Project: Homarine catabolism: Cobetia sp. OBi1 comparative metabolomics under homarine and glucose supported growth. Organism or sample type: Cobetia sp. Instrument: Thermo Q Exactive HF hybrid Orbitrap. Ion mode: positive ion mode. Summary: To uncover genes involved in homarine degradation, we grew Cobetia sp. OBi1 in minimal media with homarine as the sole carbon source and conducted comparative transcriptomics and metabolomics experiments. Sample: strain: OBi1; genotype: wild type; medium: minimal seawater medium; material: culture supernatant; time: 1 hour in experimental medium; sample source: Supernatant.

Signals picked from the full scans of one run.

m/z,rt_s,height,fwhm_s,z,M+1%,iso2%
62.061,366,2.4e5,28,-,-,-
70.066,368,2.0e5,48,-,-,-
202.098,369,1.7e5,203,-,-,-
296.046,370,2.9e6,147,-,-,-
113.108,370,6.0e5,101,-,-,-
341.104,370,4.7e5,87,-,-,-
125.071,370,1.7e5,30,-,-,-
72.082,372,3.5e5,28,1,6,-
85.077,372,2.6e5,5,-,-,-
60.065,375,2.0e5,10,-,-,-
354.099,379,1.6e5,191,-,-,-
124.087,380,5.9e5,404,-,-,-
90.092,380,2.6e5,22,-,-,-
96.081,380,1.7e5,66,-,-,-
115.123,381,2.2e5,205,-,-,-
125.083,387,2.1e5,131,-,-,-
265.004,388,3.0e5,352,-,-,-
276.196,389,6.6e5,347,-,-,-
177.055,389,3.0e5,357,-,-,-
71.061,389,2.5e5,210,-,-,-
239.139,390,3.8e5,204,-,-,-
162.113,394,2.3e5,20,1,9,-
72.082,398,3.1e5,8,-,-,-
114.092,400,2.7e5,78,1,8,-
97.077,400,1.8e5,34,-,-,-
164.092,405,2.5e5,19,1,7,-
100.076,406,4.1e5,94,-,-,-
72.082,406,3.7e5,10,1,6,-
112.062,406,1.6e5,13,-,-,-
128.071,407,2.2e5,19,1,11,-
146.081,407,2.2e5,19,1,13,-
125.071,407,1.7e5,177,-,-,-
127.073,408,2.5e5,9,-,-,-
148.097,409,2.4e5,17,-,-,-
102.092,412,1.6e5,103,-,-,-
72.082,414,3.5e5,5,-,-,-
70.066,414,2.2e5,15,-,-,-
111.067,415,1.6e5,45,-,-,-
127.073,416,3.6e5,17,-,-,-
86.061,416,2.3e5,60,-,-,-
62.061,418,5.1e5,44,-,-,-
117.049,420,6.2e6,19,-,-,-
60.065,420,2.5e5,6,-,-,-
233.090,420,2.4e5,16,-,-,-
355.147,420,1.9e5,18,-,-,-
88.076,422,9.2e5,92,-,-,-
118.123,422,2.4e5,22,-,-,-
111.067,422,1.7e5,6,-,-,-
133.099,426,7.0e5,16,1,7,-
87.094,426,2.6e5,16,-,-,-
106.087,426,2.5e5,140,-,-,-
61.040,427,4.1e5,73,-,-,-
92.038,429,1.8e6,269,-,-,-
171.113,429,1.1e6,251,-,-,-
60.045,429,1.9e5,41,-,-,-
309.041,430,7.1e5,454,-,-,-
223.097,431,3.3e5,315,-,-,-
171.149,431,2.0e5,980,-,-,-
181.012,435,7.1e7,19,-,-,-
91.030,435,1.8e5,246,-,-,-
180.008,435,1.2e6,19,-,-,-
239.065,435,1.9e5,16,-,-,-
111.067,435,1.7e5,10,-,-,-
450.195,436,1.6e5,105,-,-,-
182.015,437,2.4e6,19,1,10,-
119.992,437,1.6e5,18,-,-,-
165.988,438,1.6e5,16,-,-,-
130.159,440,5.9e5,288,-,-,-
88.076,441,9.6e5,130,1,6,-
302.115,441,2.3e5,70,-,-,-
182.154,441,1.6e5,19,-,-,-
230.048,442,2.8e5,15,-,-,-
123.097,444,3.5e5,14,-,-,-
118.087,444,1.1e6,21,-,-,-
124.100,445,1.3e7,18,-,-,-
157.061,445,2.2e5,15,-,-,-
149.024,446,1.0e6,346,-,-,-
191.090,449,3.6e5,16,-,-,-
208.116,450,3.3e5,16,-,-,-
139.050,451,3.5e5,17,1,7,-
86.061,452,2.9e5,40,-,-,-
70.066,459,2.5e5,45,-,-,-
72.082,460,3.8e5,35,-,-,-
112.062,460,2.4e5,16,-,-,-
60.065,461,3.0e5,7,-,-,-
139.143,462,2.0e5,15,-,-,-
261.088,465,2.1e6,134,-,-,-
277.062,465,7.9e5,107,-,-,-
111.067,466,2.0e5,29,-,-,-
100.076,467,3.1e5,71,-,-,-
262.092,467,1.9e5,115,-,-,-
241.102,468,7.4e5,133,-,-,-
342.170,468,4.6e5,108,-,-,-
499.188,468,3.9e5,93,-,-,-
213.099,468,3.2e5,247,-,-,-
114.092,468,2.3e5,377,-,-,-
194.085,471,3.3e5,203,-,-,-
239.106,472,1.6e7,138,1,8,-
118.066,472,9.3e5,258,-,-,-
477.206,472,5.7e5,89,1,22,-
196.108,473,8.1e5,4,1,8,-
111.092,473,4.6e5,93,-,-,-
297.159,474,7.2e5,57,1,12,-
61.040,475,3.6e5,5,-,-,-
284.164,476,7.2e5,135,1,12,-
127.051,477,3.0e6,13,1,7,-
81.045,477,4.5e5,18,-,-,-
111.067,481,2.0e5,102,-,-,-
159.077,485,5.5e5,17,1,8,-
141.066,485,5.2e5,17,1,9,-
113.035,485,1.7e5,11,-,-,-
95.025,486,2.6e5,19,-,-,-
111.056,486,1.8e5,26,-,-,-
144.077,487,3.4e5,154,-,-,-
61.040,488,4.7e5,34,-,-,-
70.066,488,2.2e5,41,1,7,-
190.108,489,6.5e5,162,-,-,-
283.070,489,2.3e5,30,1,11,-
126.137,496,1.5e6,15,1,6,-
80.132,496,5.3e5,15,1,5,-
200.112,500,2.1e5,18,-,-,-
155.054,501,6.5e6,18,1,5,-
177.036,503,4.1e5,18,-,-,-
112.040,509,1.8e5,13,-,-,-
339.346,509,1.9e5,276,1,9,-
106.087,515,2.0e5,18,-,-,-
61.040,516,3.9e5,11,-,-,-
122.082,519,3.3e6,21,1,5,-
130.087,519,2.0e5,21,-,-,-
234.077,520,3.4e5,230,-,-,-
360.180,520,2.6e5,23,-,-,-
224.129,530,2.0e5,16,1,14,-
61.040,533,3.9e5,15,-,-,-
169.072,535,3.1e6,15,1,6,4
106.087,535,2.1e5,12,-,-,-
191.054,536,3.4e5,14,1,8,-
152.046,536,2.9e5,15,1,7,-
116.071,537,3.1e5,9,1,8,-
144.066,539,1.5e6,17,1,6,-
118.087,539,2.0e5,83,-,-,-
161.092,540,4.7e6,18,1,6,1
123.115,542,5.0e6,15,1,6,-
122.109,542,1.2e6,14,-,-,-
77.110,542,3.6e5,15,1,6,-
121.102,542,3.0e5,14,-,-,-
111.092,542,2.8e5,37,1,7,-
361.214,542,1.6e5,16,1,21,-
194.118,547,4.7e5,24,1,12,-
183.074,547,1.6e5,18,-,-,-
202.108,549,2.9e5,16,-,-,-
72.082,552,3.2e5,26,-,-,-
112.062,553,1.9e5,14,-,-,-
255.101,555,2.6e5,146,-,-,-
209.013,564,1.9e5,139,-,-,-
100.076,565,2.9e5,76,1,9,-
194.998,566,1.6e5,115,-,-,-
451.116,568,2.8e5,13,-,-,-
201.135,568,2.6e5,14,-,-,-
143.082,569,1.0e8,15,1,7,-
97.077,569,1.3e6,15,1,7,-
144.079,569,6.7e5,13,1,6,-
124.087,569,4.1e5,15,-,-,-
156.991,569,1.8e5,123,-,-,-
88.076,570,8.5e5,241,-,-,-
193.002,570,3.4e5,138,-,-,-
178.986,570,2.3e5,141,-,-,-
60.058,570,1.7e5,6,-,-,-
207.018,571,4.7e5,134,-,-,-
60.045,571,3.2e5,133,-,-,-
162.076,572,5.4e5,11,1,8,-
139.988,572,2.8e5,83,-,-,-
101.072,572,1.6e5,54,-,-,-
104.071,572,3.6e6,239,1,6,-
219.134,572,8.4e5,13,1,11,-
61.040,572,4.3e5,102,-,-,-
86.061,572,3.5e5,116,-,-,-
89.035,573,3.0e5,15,-,-,-
75.101,573,1.6e5,62,-,-,-
60.058,575,1.6e5,5,-,-,-
111.092,579,2.3e5,26,-,-,-
106.087,580,1.3e6,23,1,5,-
124.087,580,3.5e5,136,-,-,-
72.082,580,2.3e5,7,-,-,-
130.047,584,1.2e6,16,1,2,5
120.066,587,3.2e5,8,1,6,-
120.066,590,3.0e5,7,-,-,-
139.988,591,2.2e5,60,-,-,-
118.087,592,1.6e5,13,-,-,-
107.050,593,2.0e5,7,-,-,-
72.082,597,2.7e5,15,-,-,-
107.050,600,2.2e5,19,-,-,-
100.076,607,2.5e5,37,-,-,-
111.092,609,1.7e5,43,-,-,-
113.108,613,3.0e5,98,-,-,-
71.061,613,2.0e5,50,-,-,-
100.076,614,2.3e5,4,-,-,-
106.087,625,1.9e5,19,-,-,-
157.074,626,2.1e6,40,-,-,-
203.139,627,4.1e5,15,1,10,-
60.058,630,1.6e5,9,-,-,-
111.069,632,6.7e5,39,-,-,-
156.077,634,1.8e5,54,-,-,-
72.082,635,2.2e5,37,-,-,-
123.041,639,2.5e5,78,-,-,-
90.056,639,2.4e5,18,-,-,-
84.045,639,2.0e5,7,-,-,-
93.074,642,3.0e6,17,-,-,-
61.040,642,3.7e5,5,-,-,-
268.015,642,2.4e5,671,-,-,-
106.087,642,2.0e5,16,-,-,-
161.092,643,3.3e5,17,1,8,-
60.045,644,3.2e5,54,-,-,-
144.066,644,2.4e5,15,-,-,-
60.058,644,1.7e5,14,-,-,-
147.077,649,2.8e6,18,1,6,-
130.050,650,1.6e6,17,-,-,-
84.045,650,3.9e5,17,-,-,-
61.040,651,3.7e5,8,-,-,-
71.061,651,1.9e5,12,-,-,-
111.092,652,1.7e5,139,-,-,-
431.033,653,5.8e5,19,-,-,-
86.061,653,2.1e5,82,-,-,-
453.016,653,1.6e5,19,1,15,-
353.056,654,4.4e6,19,1,11,2
61.040,654,3.8e5,6,-,-,-
352.059,654,1.6e5,16,-,-,-
123.041,655,2.8e5,13,-,-,-
375.038,656,4.2e5,19,1,12,-
62.061,659,9.6e5,417,-,-,-
159.077,662,1.2e7,14,1,7,1
61.040,664,4.0e5,22,-,-,-
97.992,664,2.4e5,80,-,-,-
129.066,664,1.8e5,13,-,-,-
217.082,666,1.6e5,16,-,-,-
106.087,667,2.0e5,55,-,-,-
71.061,671,1.7e5,42,-,-,-
102.056,673,3.0e5,6,-,-,-
192.025,679,2.5e5,18,1,7,-
148.061,681,9.6e6,17,1,6,1
130.050,681,2.1e6,17,-,-,-
84.045,681,1.4e6,17,1,5,-
226.038,681,1.7e5,18,-,-,-
102.056,682,4.1e5,13,1,6,-
61.040,683,3.3e5,12,-,-,-
100.076,686,2.4e5,103,-,-,-
72.082,687,2.4e5,25,-,-,-
60.058,687,1.9e5,43,-,-,-
90.056,687,1.8e5,12,-,-,-
365.106,693,4.1e5,24,1,14,-
60.058,694,2.0e5,8,-,-,-
61.040,697,2.6e5,6,-,-,-
134.045,697,1.9e5,16,-,-,-
118.087,701,1.6e5,79,-,-,-
60.058,702,2.0e5,14,-,-,-
61.040,702,2.0e5,7,-,-,-
97.077,703,1.6e5,124,-,-,-
64.017,704,3.0e5,115,1,4,-
128.954,707,1.7e5,14,-,-,-
61.040,712,2.7e5,12,-,-,-
71.061,712,1.6e5,20,-,-,-
167.023,722,1.8e5,14,-,-,-
173.031,723,3.7e5,14,1,4,5
84.064,723,1.8e5,12,-,-,-
60.058,732,2.1e5,16,-,-,-
61.040,733,2.7e5,27,-,-,-
71.061,733,1.6e5,22,-,-,-
83.061,737,4.0e6,574,1,5,-
60.058,742,2.5e5,37,-,-,-
376.143,744,3.2e5,14,-,-,-
377.146,745,2.1e6,14,1,1,2
372.191,745,9.4e5,12,-,-,-
61.040,756,2.2e5,13,-,-,-
84.064,757,2.0e5,21,-,-,-
61.040,764,2.8e5,11,-,-,-
71.061,764,1.6e5,21,-,-,-
72.082,772,1.9e5,88,-,-,-
84.064,776,1.6e5,20,-,-,-
61.040,779,2.9e5,16,-,-,-
60.058,779,2.4e5,11,-,-,-
60.045,790,3.5e5,118,-,-,-
319.108,796,4.9e5,13,1,11,-
246.965,796,1.8e5,17,1,8,-
61.040,799,2.6e5,33,-,-,-
100.076,799,1.9e5,116,-,-,-
287.992,799,1.8e5,17,-,-,-
138.055,805,7.9e6,4,1,7,-
367.095,805,5.1e6,215,1,5,-
143.082,805,4.9e5,4,-,-,-
196.108,805,3.8e5,4,-,-,-
124.087,805,3.6e5,140,-,-,-
141.074,805,3.3e5,4,-,-,-
73.077,805,2.8e5,104,-,-,-
118.087,805,2.2e5,30,1,6,-
156.991,805,2.2e5,4,-,-,-
97.077,805,2.1e5,51,-,-,-
111.092,805,2.1e5,82,-,-,-
98.072,805,2.0e5,6,-,-,-
101.072,805,1.9e5,343,-,-,-
113.108,805,1.8e5,127,-,-,-
64.017,813,2.2e5,36,-,-,-
128.954,814,3.3e5,20,-,-,-
60.058,816,2.4e5,10,-,-,-
84.064,817,1.9e5,45,-,-,-
61.040,822,2.1e5,14,-,-,-
72.082,827,1.7e5,67,1,5,-
60.058,830,2.2e5,15,-,-,-
60.058,839,2.4e5,9,-,-,-
133.028,842,3.0e5,12,-,-,-
100.076,842,1.7e5,27,-,-,-
84.064,843,1.7e5,30,-,-,-
215.081,845,4.0e5,17,-,-,-
114.092,849,1.8e5,15,-,-,-
142.939,852,2.3e5,40,-,-,-
60.058,853,2.1e5,9,-,-,-
138.055,854,1.0e6,5,1,9,-
124.087,854,2.2e5,34,-,-,-
297.160,855,4.9e5,37,1,11,6
60.058,861,2.3e5,17,-,-,-
114.092,873,1.8e5,23,-,-,-
84.064,876,1.6e5,15,-,-,-
60.058,880,2.0e5,8,-,-,-
114.092,883,1.8e5,9,-,-,-
84.064,885,1.6e5,21,-,-,-
72.082,892,2.3e5,44,-,-,-
100.076,892,2.3e5,88,1,7,-
112.062,893,2.3e5,9,-,-,-
75.101,899,1.6e5,55,-,-,-
60.058,900,2.3e5,4,-,-,-
61.040,900,2.6e5,32,-,-,-
124.087,907,2.1e5,57,-,-,-
138.055,908,3.3e5,123,-,-,-
60.058,921,2.3e5,6,-,-,-
84.064,936,1.7e5,42,-,-,-
72.082,946,2.4e5,21,-,-,-
61.040,947,2.7e5,47,-,-,-
112.062,947,1.7e5,18,-,-,-
60.058,948,2.5e5,13,-,-,-
100.113,953,2.6e5,66,-,-,-
124.087,954,2.2e5,23,-,-,-
118.087,955,1.6e5,45,1,8,-
60.058,956,2.5e5,14,-,-,-
64.017,957,2.3e5,130,-,-,-
84.064,958,1.6e5,24,-,-,-
60.065,964,8.6e5,656,-,-,-
60.058,967,2.5e5,11,-,-,-
60.045,968,5.3e5,181,-,-,-
124.087,988,2.0e5,20,-,-,-
124.087,995,1.8e5,9,-,-,-
60.058,997,2.4e5,36,-,-,-
115.087,999,1.7e5,26,-,-,-
115.087,1006,1.8e5,7,-,-,-
72.082,1011,2.5e5,5,-,-,-
112.062,1011,2.3e5,11,-,-,-
100.076,1011,2.1e5,339,-,-,-
114.092,1014,2.0e5,133,-,-,-
193.002,1016,2.8e5,194,-,-,-
207.018,1017,3.2e5,218,-,-,-
115.087,1017,2.3e5,13,-,-,-
124.087,1018,2.0e5,33,-,-,-
60.058,1019,2.4e5,10,-,-,-
178.987,1024,2.3e5,198,1,11,-
115.087,1025,2.4e5,26,1,9,-
156.991,1026,1.7e5,107,-,-,-
139.988,1027,2.1e5,104,-,-,-
60.058,1028,2.5e5,14,-,-,-
138.055,1033,2.5e5,16,-,-,-
114.092,1042,2.1e5,38,-,-,-
60.058,1045,2.3e5,11,-,-,-
138.055,1050,4.5e5,14,-,-,-
115.087,1050,1.8e5,30,-,-,-
62.983,1054,1.9e5,154,-,-,-
72.082,1055,1.9e5,38,-,-,-
60.058,1060,2.2e5,14,-,-,-
114.092,1063,2.0e5,21,-,-,-
124.087,1066,1.9e5,48,-,-,-
60.058,1073,2.5e5,7,-,-,-
60.058,1083,2.4e5,15,-,-,-
114.092,1090,2.0e5,20,-,-,-
124.087,1092,1.8e5,9,1,8,-
139.988,1108,1.6e5,76,-,-,-
72.082,1109,2.0e5,77,-,-,-
114.092,1109,2.0e5,16,-,-,-
112.062,1109,1.9e5,14,-,-,-
60.058,1112,2.4e5,29,-,-,-
62.983,1112,2.0e5,36,-,-,-
114.092,1119,1.9e5,22,-,-,-
60.058,1120,2.2e5,4,-,-,-
124.087,1128,1.7e5,50,-,-,-
84.064,1135,1.6e5,40,-,-,-
100.088,1136,1.6e5,119,-,-,-
60.058,1142,2.2e5,7,-,-,-
60.058,1148,2.3e5,13,-,-,-
64.017,1155,2.4e5,192,-,-,-
180.045,1162,4.2e5,465,-,-,-
124.087,1170,1.6e5,52,-,-,-
114.092,1179,1.9e5,50,-,-,-
60.058,1185,2.4e5,8,-,-,-
118.087,1188,1.6e5,37,-,-,-
60.058,1190,2.3e5,12,-,-,-
114.092,1199,1.9e5,6,-,-,-
